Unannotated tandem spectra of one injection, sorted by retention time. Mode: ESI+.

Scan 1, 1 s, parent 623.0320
289.9312;6%
290.9164;4%
331.9427;8%
333.9405;5%
349.9568;4%
351.9512;5%
353.9514;4%
393.9639;17%
413.9681;11%
415.9654;11%
455.9838;13%
457.9803;5%
475.9897;17%
477.9854;30%
540.0041;85%
541.0082;10%
558.0159;31%
623.0331;100%

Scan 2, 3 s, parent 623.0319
289.9318;6%
331.9442;9%
351.9500;4%
393.9646;15%
413.9703;10%
415.9648;9%
455.9825;15%
457.9779;4%
475.9875;17%
477.9850;27%
540.0033;86%
541.0077;9%
558.0162;28%
623.0310;100%

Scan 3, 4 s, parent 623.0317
289.9312;4%
329.9472;5%
331.9467;8%
351.9512;6%
393.9629;15%
413.9706;10%
415.9651;11%
455.9841;19%
457.9759;6%
475.9907;17%
477.9862;34%
540.0032;81%
541.0071;9%
558.0152;25%
623.0319;100%

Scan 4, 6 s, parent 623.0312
269.9239;4%
289.9318;6%
331.9428;8%
351.9490;5%
393.9618;15%
413.9721;10%
415.9657;10%
455.9840;17%
457.9789;6%
475.9887;18%
477.9846;30%
478.9825;4%
540.0038;86%
541.0079;8%
558.0139;28%
623.0315;100%

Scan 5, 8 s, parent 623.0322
269.9232;4%
289.9285;4%
331.9432;8%
351.9517;7%
393.9628;17%
413.9697;11%
415.9653;12%
455.9813;16%
457.9771;6%
475.9909;17%
477.9855;36%
540.0043;81%
541.0070;11%
558.0147;28%
623.0309;100%

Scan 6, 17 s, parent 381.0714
72.0491;3%
96.9994;3%
110.0451;4%
112.0248;5%
122.0344;3%
150.0686;3%
173.9515;7%
188.0740;4%
200.0242;4%
201.0311;3%
201.0680;5%
203.0336;15%
216.1037;3%
233.9769;3%
236.1337;100%
237.1382;11%
248.0994;11%
250.0762;4%
296.1107;2%
297.0959;3%
297.1326;5%
381.0705;11%

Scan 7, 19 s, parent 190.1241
60.0484;2%
67.0220;4%
71.0171;3%
72.0494;3%
82.0348;4%
84.0137;4%
84.0508;7%
85.0346;26%
95.0208;4%
98.0316;2%
112.0481;2%
113.0340;3%
114.0279;3%
124.0503;3%
126.0656;3%
128.0457;9%
128.0829;3%
142.0624;4%
144.0915;4%
144.1151;86%
145.1177;7%
190.1242;100%

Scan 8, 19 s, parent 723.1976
281.0576;3%
362.0872;8%
381.0712;100%
382.0754;16%
383.0716;12%

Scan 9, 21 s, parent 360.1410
84.9986;23%
91.0106;3%
97.0002;9%
99.0159;3%
109.0011;5%
112.0235;100%
113.0298;3%
115.0128;3%
123.0274;6%
127.0139;18%
129.0769;3%
130.0251;3%
136.0376;4%
145.0261;19%
154.0384;3%
163.0382;6%
175.0968;3%
187.0882;3%
208.0557;3%
228.0694;2%
242.0943;3%
244.0767;14%

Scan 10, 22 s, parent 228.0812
70.0330;4%
84.0506;5%
94.9950;8%
106.0367;3%
110.0444;2%
112.0238;100%
113.0268;4%
114.0281;4%
125.0455;4%
134.0352;9%
142.0622;23%
152.0492;3%
154.0523;2%
209.1102;6%

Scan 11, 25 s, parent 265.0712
72.9967;6%
76.9744;2%
84.0144;31%
86.0671;3%
112.0124;3%
118.9901;78%
119.9928;3%
120.9862;3%
121.0394;4%
130.0251;10%
136.0375;100%
137.0216;4%
152.0343;4%
182.0986;2%
200.1097;7%
202.0355;2%

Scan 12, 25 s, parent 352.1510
86.0666;100%
87.0696;4%
110.0453;3%
122.0345;3%
132.0771;82%
133.0803;6%
136.0378;3%
150.0679;2%
154.0268;2%
164.0858;2%
170.0599;3%
188.0738;3%
189.1032;3%
203.1198;4%
212.1099;3%
230.1228;8%
267.1208;12%
268.1224;3%

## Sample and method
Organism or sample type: Cortinarius anomalus
MS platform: impact HD
Material: mushroom fruiting body tissue
Setting: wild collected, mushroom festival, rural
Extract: methanol
Dataset: Mount Pisgah Mushrooms 2019 Samples
